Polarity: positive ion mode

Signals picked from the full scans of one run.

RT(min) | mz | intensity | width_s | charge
4.81 | 111.987 | 3.4e1 | 7 | -
4.85 | 154.991 | 4.5e1 | 5 | -
4.87 | 351.021 | 9.5e1 | 6 | -
4.89 | 531.118 | 7.0e1 | 3 | -
4.89 | 373.082 | 5.7e1 | 5 | -
4.89 | 499.087 | 5.2e1 | 3 | -
4.89 | 776.104 | 4.9e1 | 5 | -
4.89 | 885.223 | 4.1e1 | 3 | -
4.89 | 1378.405 | 3.6e1 | 5 | -
4.89 | 1071.186 | 3.4e1 | 4 | -
4.89 | 1423.266 | 3.4e1 | 4 | -
4.90 | 1038.289 | 1.2e2 | 3 | 1
4.90 | 739.092 | 1.1e2 | 6 | -
4.90 | 545.133 | 9.9e1 | 8 | -
4.90 | 619.083 | 9.7e1 | 4 | -
4.90 | 1019.251 | 9.5e1 | 3 | 1
4.90 | 413.021 | 9.2e1 | 5 | -
4.90 | 359.119 | 8.5e1 | 4 | 1
4.90 | 503.126 | 8.5e1 | 4 | -
4.90 | 665.151 | 8.1e1 | 4 | -
4.90 | 663.135 | 8.0e1 | 5 | 1
4.90 | 601.074 | 7.4e1 | 5 | 1
4.90 | 391.072 | 7.4e1 | 3 | -
4.90 | 1060.181 | 6.9e1 | 4 | -
4.90 | 547.150 | 6.8e1 | 4 | -
4.90 | 1070.196 | 6.5e1 | 4 | -
4.90 | 1043.218 | 5.7e1 | 4 | -
4.90 | 1074.687 | 5.0e1 | 3 | -
4.90 | 1063.197 | 4.2e1 | 4 | 1
4.90 | 1022.272 | 4.1e1 | 2 | -
4.90 | 871.194 | 3.8e1 | 4 | -
4.90 | 865.184 | 3.5e1 | 3 | -
4.90 | 870.186 | 3.1e1 | 5 | -
4.91 | 733.102 | 8.3e1 | 4 | -
4.91 | 1413.272 | 8.1e1 | 4 | -
4.91 | 331.122 | 7.2e1 | 4 | -
4.91 | 695.166 | 6.7e1 | 4 | -
4.91 | 369.102 | 6.7e1 | 4 | -
4.91 | 327.074 | 6.4e1 | 7 | -
4.91 | 1399.248 | 6.3e1 | 4 | 1
